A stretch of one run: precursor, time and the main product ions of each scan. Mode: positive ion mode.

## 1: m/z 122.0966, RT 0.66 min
<pre>
77.039/495
79.054/336
95.050/228
103.054/707
104.059/78
105.045/192
105.070/999
106.073/64
</pre>

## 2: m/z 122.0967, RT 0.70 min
<pre>
77.039/581
78.043/57
79.055/382
95.050/189
103.054/607
104.059/64
105.046/173
105.070/999
106.073/95
</pre>

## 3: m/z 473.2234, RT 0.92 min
<pre>
86.099/80
116.072/89
133.076/45
187.142/49
195.076/559
196.081/71
223.071/999
224.073/51
225.072/45
294.145/155
</pre>

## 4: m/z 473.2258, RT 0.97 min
<pre>
116.071/93
166.052/46
195.078/430
196.078/71
223.072/999
224.075/112
294.149/59
322.140/78
</pre>

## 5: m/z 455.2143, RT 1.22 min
<pre>
116.070/143
122.060/69
166.053/47
195.076/733
196.078/111
223.072/999
224.074/135
295.148/58
</pre>

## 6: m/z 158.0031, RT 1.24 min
<pre>
91.055/61
115.055/217
116.051/49
117.068/259
118.066/51
127.056/91
143.073/436
144.080/999
145.066/64
155.061/98
</pre>

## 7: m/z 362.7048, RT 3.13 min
<pre>
70.067/53
86.098/63
120.080/129
129.100/47
136.076/999
137.049/68
147.118/63
186.123/91
189.122/65
197.165/59
204.135/319
217.133/195
228.095/57
269.041/54
273.126/79
351.206/65
352.202/47
</pre>

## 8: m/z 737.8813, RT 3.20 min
<pre>
86.097/178
101.069/226
120.082/146
195.078/228
212.104/132
230.115/541
240.097/167
241.083/258
242.110/155
258.109/999
276.156/143
308.165/135
326.170/179
347.174/152
353.183/203
354.165/935
371.193/671
397.208/140
424.219/400
425.206/466
426.203/155
441.208/222
442.231/375
443.234/211
443.736/236
446.269/146
512.254/155
513.242/189
561.305/199
571.285/185
589.296/137
611.307/306
728.877/258
729.371/344
729.874/202
737.879/178
</pre>

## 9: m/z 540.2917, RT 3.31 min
<pre>
86.097/62
102.059/45
120.081/999
121.083/84
129.103/81
143.082/40
143.117/40
166.089/51
171.114/69
175.119/99
197.129/112
198.126/51
199.109/88
215.140/268
226.115/80
240.137/68
243.132/40
249.123/112
267.149/285
277.118/86
295.142/84
326.175/43
339.208/45
408.193/49
452.220/59
491.277/95
491.777/54
513.315/158
514.318/44
</pre>

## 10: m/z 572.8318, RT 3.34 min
<pre>
86.097/99
101.072/44
136.075/45
142.126/47
147.112/108
169.133/42
187.144/999
188.146/100
212.065/76
215.140/170
228.133/47
229.093/139
260.197/85
312.157/46
344.121/160
373.284/42
444.211/46
474.330/109
523.218/55
540.243/44
</pre>

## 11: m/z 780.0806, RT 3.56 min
<pre>
70.064/116
84.045/46
86.096/72
118.085/41
120.085/54
129.067/54
169.097/127
169.132/60
200.139/40
209.092/71
213.162/45
215.139/999
216.141/172
230.110/42
242.149/74
282.179/87
299.141/91
317.146/45
325.188/84
342.134/63
382.251/45
398.203/70
410.245/81
412.218/157
429.241/123
430.246/73
511.294/54
542.332/62
</pre>

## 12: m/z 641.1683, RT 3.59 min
<pre>
86.097/46
157.134/149
167.070/223
181.049/999
182.050/104
185.128/182
209.081/257
230.117/40
242.149/253
298.210/56
327.202/105
345.215/49
426.273/82
525.337/54
602.022/87
</pre>

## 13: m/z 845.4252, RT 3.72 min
<pre>
72.081/75
86.096/137
101.065/55
173.093/58
199.184/64
203.103/999
204.105/128
215.135/53
216.097/84
230.114/72
234.126/58
262.124/73
316.189/58
329.183/72
375.203/156
429.255/51
442.267/59
580.301/64
623.809/50
672.293/72
714.328/49
</pre>

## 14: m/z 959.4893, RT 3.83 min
<pre>
86.096/43
101.072/72
185.092/53
201.121/54
216.096/100
228.136/91
229.120/95
246.146/152
262.123/49
295.141/112
313.150/181
316.156/40
329.185/51
330.176/42
333.174/57
367.201/45
375.202/79
412.211/50
413.207/75
430.230/999
431.236/149
432.230/51
446.238/71
543.311/109
544.307/52
573.232/40
758.413/55
785.372/42
</pre>

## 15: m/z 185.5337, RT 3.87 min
<pre>
84.961/42
118.041/77
147.010/232
152.062/147
153.068/57
156.015/318
165.020/246
174.026/999
175.029/58
181.064/123
183.030/68
</pre>

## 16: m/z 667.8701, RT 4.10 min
<pre>
70.065/101
169.134/59
172.068/60
183.149/88
211.145/121
214.114/53
229.155/999
230.161/116
241.098/41
259.105/53
370.139/71
390.195/40
601.262/40
602.022/40
622.032/354
623.035/55
</pre>

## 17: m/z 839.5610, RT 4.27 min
<pre>
86.095/61
187.137/75
199.182/129
215.139/352
227.178/65
228.183/56
286.176/217
298.213/172
310.218/121
328.223/277
329.224/147
354.235/50
371.267/77
381.250/179
395.300/70
399.261/479
400.262/93
411.295/158
413.317/49
423.303/132
441.308/178
468.319/45
484.354/90
494.337/189
495.342/120
512.345/999
513.347/304
514.348/92
580.406/53
597.438/124
607.422/174
608.418/65
625.425/619
626.432/221
627.428/69
839.565/77
</pre>

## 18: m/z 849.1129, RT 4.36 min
<pre>
271.061/722
272.063/126
309.010/222
327.016/239
328.018/41
345.029/407
346.030/56
363.039/494
364.046/54
444.039/53
464.285/60
579.063/999
580.066/272
581.067/78
597.071/703
598.075/214
599.074/63
</pre>

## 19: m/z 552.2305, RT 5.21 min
<pre>
215.181/48
357.280/65
395.226/538
396.229/198
397.269/43
413.238/779
414.243/214
431.247/283
432.251/133
449.258/62
493.195/666
494.195/308
495.196/71
511.204/999
512.208/254
513.202/78
529.215/662
530.218/180
531.219/96
547.222/151
548.225/42
</pre>

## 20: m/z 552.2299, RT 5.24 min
<pre>
147.117/46
161.133/54
215.180/45
357.279/135
395.227/733
396.229/170
413.238/924
414.240/285
429.122/43
431.247/409
432.254/77
449.258/55
493.193/817
494.194/259
496.192/42
511.203/999
512.205/336
513.204/88
529.215/853
530.219/266
531.221/123
547.225/250
548.229/79
</pre>

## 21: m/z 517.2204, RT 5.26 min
<pre>
142.940/999
144.935/100
160.951/44
397.272/146
419.261/46
</pre>

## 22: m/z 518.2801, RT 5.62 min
<pre>
395.223/226
411.227/64
413.238/430
414.244/157
429.233/253
430.231/74
431.248/999
432.250/259
433.249/57
447.240/300
448.248/88
449.258/716
450.256/135
465.249/362
466.254/98
467.267/557
468.271/183
469.267/44
477.248/74
495.262/125
</pre>

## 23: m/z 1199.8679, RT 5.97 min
<pre>
413.266/93
415.282/999
416.286/258
417.289/41
433.293/135
807.574/167
808.578/88
</pre>

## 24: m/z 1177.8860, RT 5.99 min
<pre>
339.269/59
357.280/999
358.283/262
375.290/168
376.293/48
785.592/115
786.596/62
</pre>

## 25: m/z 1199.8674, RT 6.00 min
<pre>
413.267/576
414.270/167
415.282/999
416.286/263
433.293/137
807.573/150
808.577/86
</pre>

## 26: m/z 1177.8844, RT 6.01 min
<pre>
339.269/62
355.262/60
357.279/999
358.283/278
359.286/41
373.275/88
375.289/159
785.591/77
</pre>

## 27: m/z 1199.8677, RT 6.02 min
<pre>
413.267/999
414.269/320
415.283/495
416.286/145
433.291/59
807.569/46
</pre>

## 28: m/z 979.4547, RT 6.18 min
<pre>
243.018/100
255.020/64
261.030/113
273.028/71
285.034/47
303.039/82
315.040/99
345.050/83
357.050/59
375.060/111
417.069/130
418.071/57
435.080/187
477.093/213
478.093/46
831.402/48
873.439/58
891.441/316
892.444/151
893.444/44
917.486/603
918.498/390
919.489/236
933.455/999
934.459/524
935.451/238
936.451/56
975.453/68
976.437/65
977.455/149
979.459/104
</pre>

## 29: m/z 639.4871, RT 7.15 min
<pre>
321.212/170
339.222/668
340.226/132
357.232/999
358.234/177
375.242/303
376.244/105
639.488/223
</pre>

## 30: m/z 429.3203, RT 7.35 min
<pre>
165.091/95
311.296/999
312.297/197
429.319/537
</pre>

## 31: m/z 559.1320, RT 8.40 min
<pre>
209.034/18
223.066/63
224.065/17
225.060/62
226.043/17
227.042/23
266.998/20
268.000/12
268.997/51
281.050/23
282.053/15
283.047/23
285.008/34
286.011/18
287.008/33
289.009/17
299.068/25
301.063/42
301.212/15
302.063/26
343.021/13
355.072/37
356.066/30
357.070/87
358.068/25
359.067/15
559.132/999
</pre>

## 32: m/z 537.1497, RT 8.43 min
<pre>
73.048/122
149.044/71
167.055/55
184.889/45
207.030/53
223.063/560
224.064/70
225.043/425
226.041/69
256.265/116
266.999/268
268.002/104
268.988/53
281.052/163
282.051/83
282.276/68
285.010/598
286.011/206
287.007/83
297.087/80
299.063/544
300.062/129
309.277/77
341.014/47
355.071/999
356.067/312
357.068/186
358.069/49
371.101/177
372.105/75
375.084/44
</pre>

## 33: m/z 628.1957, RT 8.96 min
<pre>
73.047/90
149.045/44
223.064/497
224.063/63
225.044/187
267.000/138
281.050/147
282.052/47
285.010/301
286.008/60
297.084/78
299.062/287
300.062/103
301.060/60
341.016/109
355.070/999
356.070/317
357.070/174
359.030/172
360.027/68
361.026/44
371.102/172
372.101/94
373.090/61
429.087/92
</pre>

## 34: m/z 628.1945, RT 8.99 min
<pre>
73.047/47
149.045/43
167.056/58
207.033/62
223.064/488
224.063/133
225.046/200
226.046/70
267.000/141
281.051/170
282.052/47
285.010/343
286.014/67
297.086/60
299.063/379
300.063/117
301.062/50
341.020/109
355.070/999
356.070/386
357.068/147
358.063/45
359.028/184
360.030/69
371.100/133
372.103/62
373.089/55
429.089/89
</pre>

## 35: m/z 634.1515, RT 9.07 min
<pre>
283.263/249
311.295/190
356.062/101
360.030/106
634.152/999
</pre>

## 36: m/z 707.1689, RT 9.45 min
<pre>
73.047/17
149.044/11
223.065/38
224.064/18
225.061/34
227.043/11
266.997/22
281.050/19
283.051/15
284.052/9
285.012/31
286.009/14
287.009/24
288.016/10
297.082/13
299.063/38
300.061/29
301.062/36
341.018/11
343.016/11
355.070/88
356.072/82
357.069/96
358.067/39
359.030/26
359.068/9
361.026/36
362.024/10
371.104/20
372.106/14
373.099/28
429.090/19
430.094/14
431.089/30
432.085/18
707.169/999
</pre>

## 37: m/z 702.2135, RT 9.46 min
<pre>
73.047/96
149.047/52
167.056/72
207.035/42
223.064/347
224.064/82
225.046/143
267.002/88
281.052/189
285.009/203
286.011/61
287.007/46
297.083/70
299.062/330
300.060/85
301.059/73
341.018/211
342.016/57
343.014/41
355.070/999
356.070/374
357.069/157
359.030/358
360.028/100
361.031/55
371.101/241
372.104/94
373.096/67
429.088/213
430.088/112
431.088/69
445.121/71
</pre>

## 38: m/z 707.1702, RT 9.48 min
<pre>
73.047/16
74.050/12
149.045/18
223.063/52
224.063/19
225.044/32
225.060/27
227.037/15
266.999/19
268.997/14
281.050/23
283.053/14
285.009/18
287.008/22
299.063/57
300.063/32
301.061/29
302.059/15
341.015/21
342.022/14
343.018/36
355.069/104
356.071/60
357.068/106
358.070/36
359.028/32
360.029/28
361.028/50
371.107/16
372.098/18
373.099/33
430.090/13
431.084/33
432.087/17
447.117/17
707.169/999
</pre>

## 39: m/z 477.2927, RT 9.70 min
<pre>
91.054/59
137.005/52
147.116/59
184.888/70
251.050/104
253.041/999
254.043/98
307.108/73
309.102/619
310.109/128
327.122/73
365.166/274
366.170/100
383.174/76
</pre>

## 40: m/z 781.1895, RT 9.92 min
<pre>
149.046/38
207.031/17
223.064/74
224.066/35
225.042/36
266.999/24
268.995/20
281.051/59
283.050/18
285.011/39
287.010/16
299.064/70
300.064/40
301.060/39
302.057/18
341.017/28
342.017/24
343.015/28
355.070/120
356.070/127
357.069/178
358.069/60
359.029/61
360.029/48
361.027/65
362.024/15
371.101/45
372.102/40
373.095/48
374.094/19
375.093/15
417.035/14
429.089/23
430.090/25
431.085/50
781.188/999
</pre>

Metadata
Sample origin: Acinonyx jubatus
Instrument: maXis
Study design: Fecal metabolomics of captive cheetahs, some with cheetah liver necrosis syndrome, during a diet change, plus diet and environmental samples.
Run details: health: healthy; material: feces
Data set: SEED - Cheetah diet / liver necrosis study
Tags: cheetah, liver, diet, food, fecal
Repository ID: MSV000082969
